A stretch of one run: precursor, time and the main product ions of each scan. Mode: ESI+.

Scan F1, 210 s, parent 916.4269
199.1066=4.7
227.1024=15.6
341.1447=6.1
342.1294=64.0
343.1324=12.7
359.1585=5.8
413.2018=12.8
441.2003=34.7
442.1992=8.9
457.1573=19.1
458.1848=4.1
470.1886=10.2
539.2092=5.4
554.2803=18.0
555.2857=5.6
556.2238=9.7
567.2045=14.6
568.2086=5.5
585.2135=16.2
586.2151=8.1
627.2641=9.8
628.2665=4.8
656.2913=7.6
666.2720=14.6
669.3072=4.2
673.3387=21.1
674.3441=7.7
684.2835=100.0
685.2869=44.7
686.2897=9.9
740.3486=5.0
788.3646=4.2
797.3670=65.8
798.3705=27.9
799.3693=7.0
916.4274=63.1

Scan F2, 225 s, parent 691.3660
72.0818=5.1
86.0957=5.2
141.1016=4.8
143.1178=36.1
169.0973=23.5
171.1130=6.9
181.0972=9.2
185.1655=7.9
199.1082=20.9
209.0919=18.8
213.1590=5.9
227.1028=12.7
252.1337=59.3
253.1382=5.1
268.1666=15.3
280.1304=11.7
295.1634=15.3
298.1400=47.3
299.1411=6.3
351.2028=100.0
352.2058=22.7
353.2051=4.1
353.2555=4.0
369.2121=15.1
379.1964=56.1
380.1998=13.5
381.2496=6.3
397.2086=38.7
398.2081=6.6
482.2956=10.1
492.2827=13.0
493.2860=4.5
510.2906=19.3
511.2962=6.2
673.3525=4.1
691.3673=32.8

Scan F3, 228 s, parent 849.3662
102.0553=3.7
150.0575=4.3
199.0717=7.2
201.1234=8.4
216.0974=28.2
226.0817=8.9
229.1187=12.8
244.0927=100.0
245.0867=12.8
263.1435=7.6
312.1542=4.5
315.1657=4.9
325.1505=4.0
326.1355=7.2
340.1509=4.6
343.1613=62.6
344.1482=25.2
358.1615=9.4
429.2343=3.6
455.1794=5.8
457.2276=7.5
472.2040=26.8
473.2005=8.1
483.1721=4.8
507.2126=9.6
569.2220=6.1
570.2072=5.7
587.2314=41.8
588.2346=13.3
601.2478=5.7
606.2808=6.6
672.3219=11.1
683.2895=5.6
700.3149=32.2
701.3181=11.2
849.3663=30.2

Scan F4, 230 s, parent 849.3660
102.0566=5.1
199.0689=10.3
201.1229=8.9
216.0982=27.7
226.0829=6.3
227.0639=6.5
229.1163=14.4
244.0921=100.0
245.0787=14.2
263.1433=6.6
284.1278=5.3
312.1579=5.9
315.1650=7.6
326.1369=11.9
340.1490=5.6
343.1600=58.5
344.1467=28.0
358.1631=12.1
378.1744=6.2
429.2342=4.8
455.1772=8.1
457.2317=11.5
472.2063=23.8
473.2011=12.6
483.1704=5.5
507.2137=16.9
569.2272=7.3
587.2291=37.5
588.2297=12.7
589.2402=4.8
601.2396=5.0
606.2762=6.3
672.3256=8.0
700.3158=23.5
701.3135=10.9
849.3683=17.7

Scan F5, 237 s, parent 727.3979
86.0975=20.6
133.0600=6.0
173.0593=4.2
187.1438=31.9
190.0831=15.9
197.1275=19.0
209.0887=4.9
211.1472=6.2
215.1386=27.2
272.1576=4.9
296.1953=8.4
303.1672=14.5
324.1182=7.0
324.1927=20.9
326.1697=5.7
372.1858=7.3
381.2168=8.6
397.2474=7.4
404.2152=14.6
407.2285=100.0
408.2319=26.6
409.2087=9.6
425.2404=65.3
426.2430=19.4
492.3193=11.1
494.2241=17.5
510.3345=9.0
512.2346=6.3
520.3124=28.9
521.3174=10.3
538.3203=9.1
566.2532=4.5
593.3002=6.6
595.3466=4.3
724.4273=5.7
725.3106=6.4

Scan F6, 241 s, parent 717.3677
86.0966=12.3
183.1130=2.2
197.1282=3.0
201.1233=15.0
202.1268=2.1
215.1382=4.6
229.1180=21.3
230.1221=2.5
231.0626=4.5
243.1340=23.7
244.1384=2.2
261.1442=6.6
272.1614=2.7
298.1400=3.3
316.1483=3.6
326.1349=2.6
344.1459=100.0
345.1485=16.3
346.1526=2.0
358.1612=6.5
374.2311=2.6
411.2234=4.8
428.1670=3.0
429.2346=16.0
430.2411=4.2
455.1761=2.0
457.2290=13.5
458.2320=2.4
471.2460=2.2
473.1880=16.1
474.1897=4.5
558.2788=3.9
568.2608=2.5
586.2726=14.9
587.2747=3.9
717.3683=10.5

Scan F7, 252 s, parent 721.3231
102.0548=8.4
185.0735=24.7
187.0690=5.4
187.1439=23.1
213.0698=37.5
214.0684=4.9
215.1398=11.5
227.1015=11.9
231.0984=10.1
279.1680=4.3
280.1679=5.4
310.1396=13.9
324.0989=4.8
328.1510=12.6
342.1111=52.1
343.1213=8.7
398.1346=10.7
399.1353=11.6
415.1636=11.5
423.2201=4.4
425.1483=94.0
426.1524=20.3
427.1491=6.1
443.1594=100.0
444.1630=22.4
445.1609=11.0
510.2380=12.3
512.2241=4.8
528.2496=10.4
538.2325=31.9
539.2346=9.5
556.2427=23.1
557.2483=9.9
606.3176=6.8
703.3138=8.1
721.3219=53.1

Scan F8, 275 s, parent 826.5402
185.1657=7.7
186.1229=23.1
187.1285=4.5
199.1442=8.7
203.1390=4.9
213.1616=15.8
214.1185=69.4
215.1203=7.6
298.2156=4.3
299.2061=9.0
312.2297=20.8
313.1877=11.1
327.2030=95.4
328.2056=17.2
398.2743=4.9
409.2459=4.4
411.2957=12.0
412.2553=7.4
413.2638=4.3
426.2715=100.0
427.2727=21.6
428.2726=4.7
480.3218=4.5
497.3452=8.0
508.3114=6.9
525.3411=68.5
526.3445=21.0
596.4193=4.8
624.4095=39.4
625.4093=15.5
626.4257=4.3
638.4221=6.9
720.4619=6.6
737.4988=10.8
738.4930=7.0
826.5458=5.6

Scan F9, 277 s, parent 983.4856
110.0713=12.0
225.0979=2.5
253.0940=5.1
285.1365=4.1
344.1453=2.6
368.1187=3.5
416.2306=10.4
531.2543=6.8
532.2618=3.1
646.2867=2.3
659.3179=1.9
677.3278=9.8
678.3250=3.4
705.3205=14.7
706.3281=6.9
824.3901=4.1
825.3958=2.3
852.3918=10.2
853.3881=3.0
965.4789=4.4
966.4758=1.9
983.4854=100.0

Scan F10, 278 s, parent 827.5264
72.0811=5.4
185.1636=6.7
187.1087=9.4
199.1467=5.1
213.1570=11.7
215.1017=22.3
312.2288=7.5
314.1709=6.9
328.1877=100.0
329.1898=14.8
399.2570=7.9
401.2812=6.3
411.2966=5.5
413.2432=7.2
427.2551=82.7
428.2569=24.3
498.3282=4.7
526.3233=82.7
527.3227=21.1
528.3116=5.0
625.3922=31.5
626.3945=15.5
627.3971=5.9
639.4123=6.7
640.3975=4.8
644.0104=5.5
738.4771=11.4
739.4797=7.8

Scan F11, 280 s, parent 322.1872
123.0703=2.4
138.0578=3.0
140.0797=4.1
150.0551=4.2
151.0612=8.9
154.0959=4.2
165.0767=4.1
169.0711=4.8
180.0489=8.8
180.0779=5.1
180.1006=6.5
181.1062=3.8
192.1503=3.3
195.0746=100.0
196.0793=15.2
208.0829=8.8
210.1592=96.2
211.1649=9.2
221.1265=3.5
247.1546=5.6
248.1412=4.3
264.1590=10.0
265.1629=2.8
278.1506=3.2
279.1831=14.2
280.1903=2.8

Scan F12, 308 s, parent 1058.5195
185.1274=9.7
205.0982=9.0
242.1508=19.1
263.1002=6.2
276.1313=7.5
277.1166=14.3
281.1156=6.1
334.1422=28.0
361.2264=16.4
377.1876=11.9
389.2202=13.3
390.2083=14.8
405.1776=46.4
406.1769=10.7
428.1797=14.4
447.2232=23.6
473.2452=6.7
484.2753=6.3
490.2617=18.9
491.2661=9.2
500.2509=12.5
518.2610=100.0
519.2650=33.1
586.3252=9.4
603.3508=18.5
604.3563=6.9
631.3461=55.0
632.3497=15.7
637.3357=7.0
665.3273=14.8
670.3070=7.3
778.4094=14.2
779.4210=10.0
893.4406=20.1
894.4454=14.7
1058.5206=79.3

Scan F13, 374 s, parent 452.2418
195.0766=2.5
196.0830=5.3
197.0861=2.6
237.1459=5.1
280.2632=100.0
281.2665=19.8
282.2696=2.5
431.2872=5.1
449.3011=3.4
450.3026=2.3
450.3628=3.6
452.2427=45.4

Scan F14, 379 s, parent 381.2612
171.0627=44.1
172.0656=5.7
173.0784=12.4
213.0375=22.4
314.2475=4.1
315.2493=3.6
333.2584=4.4
335.1479=5.4
342.2376=4.3
361.2600=10.4
381.2628=100.0

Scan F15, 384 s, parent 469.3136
107.0847=3.0
171.0630=6.6
173.0754=4.0
195.0755=16.1
196.0796=5.0
215.0918=3.0
259.1163=19.0
271.1692=4.7
467.3185=3.0
469.3142=100.0

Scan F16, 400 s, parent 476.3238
81.0704=4.0
107.0885=2.9
109.1024=2.7
119.0845=2.7
137.1321=6.8
169.0723=29.6
170.0735=4.7
180.0543=2.9
195.0745=23.1
196.0828=100.0
197.0834=7.7
279.2327=7.6
337.2712=20.8
338.2734=2.7
476.3265=3.9

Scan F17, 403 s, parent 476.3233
95.0852=4.2
139.0615=4.5
147.1163=2.8
169.0724=37.3
170.0759=2.3
195.0750=34.0
196.0825=100.0
197.0835=10.2
458.3047=3.2
474.2777=2.1

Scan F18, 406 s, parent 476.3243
95.0837=3.1
109.0998=4.1
111.0676=2.9
133.1003=3.2
135.1163=2.3
149.1329=3.4
151.1117=2.7
169.0717=39.9
170.0756=3.5
175.1478=2.1
180.0533=2.4
195.0748=35.3
196.0821=100.0
197.0842=9.4
263.2362=2.0

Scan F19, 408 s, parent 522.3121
81.0699=2.6
86.0952=3.3
95.0856=3.5
104.1069=20.2
123.1155=2.2
124.9988=6.5
131.0881=2.4
137.1321=3.2
171.1196=2.4
184.0726=100.0
185.0765=6.0
195.0743=2.3
195.1384=3.5
217.0564=4.9
258.1100=2.1
261.2196=2.0
279.2316=9.4
327.2356=31.0
328.2409=9.1
329.2302=2.1
337.2767=3.7
502.3307=5.3
520.3419=23.6

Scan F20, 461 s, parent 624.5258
323.2563=4.3
325.2350=2.4
393.9703=2.5
475.9952=2.2
477.9891=4.3
540.0062=11.9
558.0175=4.5
622.0288=100.0

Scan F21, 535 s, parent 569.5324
117.0380=3.2
131.0899=5.3
135.0824=3.1
282.2804=5.4
283.2851=4.6
310.3072=2.9
313.2928=3.0
317.2505=10.4
331.3020=2.4
551.5198=3.8
552.5391=2.4
569.5337=100.0

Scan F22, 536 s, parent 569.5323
117.0348=2.5
295.2864=2.3
311.3121=2.4
313.2914=3.5
317.2527=5.2
318.2581=1.9
331.3015=5.7
551.5159=2.8
569.5324=100.0

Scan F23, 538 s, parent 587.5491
327.2289=8.3
328.2351=6.1
587.5486=100.0

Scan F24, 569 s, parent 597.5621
345.2778=6.8
580.5573=3.6
597.5641=100.0

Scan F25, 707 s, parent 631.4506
90.9753=9.1
158.9652=25.8
226.9537=14.5
317.8714=6.6
563.4652=100.0
564.4681=46.6
565.4805=9.6

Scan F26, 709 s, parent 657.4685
90.9764=2.1
158.9616=2.8
216.9201=4.4
226.9506=6.1
589.4813=100.0
590.4858=43.3
591.4869=11.2

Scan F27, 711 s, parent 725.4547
90.9758=4.1
158.9642=6.0
216.9195=6.6
226.9495=10.9
589.4816=100.0
590.4863=40.7
591.4869=11.4
685.4376=27.3
686.4442=9.1

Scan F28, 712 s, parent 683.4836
90.9780=3.5
216.9208=4.4
615.4966=100.0
616.5000=42.4
617.5065=8.1

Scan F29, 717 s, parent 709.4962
200.9514=6.3
559.5121=5.0
589.4767=5.3
641.5132=100.0
642.5150=51.1
643.5065=10.0
705.8038=5.1
706.1363=10.8
706.4729=5.7
706.5391=5.6
706.7944=4.5
707.1722=5.3

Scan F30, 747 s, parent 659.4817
158.9608=7.5
216.9216=5.4
226.9501=12.1
591.4962=100.0
592.4989=37.9
593.5032=8.6

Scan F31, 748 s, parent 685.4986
90.9772=6.0
617.5116=100.0
618.5163=43.4
619.5176=8.1

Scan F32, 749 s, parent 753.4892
90.9747=3.3
617.5146=100.0
618.5160=42.8
619.5173=12.0
751.5283=3.1

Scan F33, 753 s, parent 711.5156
90.9770=2.5
327.2320=3.3
643.5284=100.0
644.5320=51.0
645.5370=10.7

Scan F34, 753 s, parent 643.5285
641.4128=4.9
643.5298=100.0

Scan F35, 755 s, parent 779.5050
643.5303=100.0
644.5325=35.6
645.5340=11.2

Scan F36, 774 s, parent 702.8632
90.9762=11.4
158.9636=34.9
226.9520=100.0
317.8756=12.6
362.9286=9.5
631.5289=43.8
632.5328=16.5
633.5294=6.6

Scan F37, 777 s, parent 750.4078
158.9641=4.8
216.9205=5.6
226.9515=14.6
709.3796=100.0
710.3830=58.8
711.3793=60.1
712.3796=17.9

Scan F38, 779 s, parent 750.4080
158.9661=7.8
226.9504=13.1
693.3328=5.0
709.3802=100.0
710.3814=45.9
711.3810=59.2
712.3819=18.4

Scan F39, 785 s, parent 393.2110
90.9767=11.7
158.9646=16.9
226.9548=5.1
391.1912=6.8
393.2112=100.0

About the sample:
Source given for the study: food metagenome
MS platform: maXis
Run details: extract: ethanol; method: C18 reversed-phase UHPLC, maXis Impact, positive mode; material: beef
Project: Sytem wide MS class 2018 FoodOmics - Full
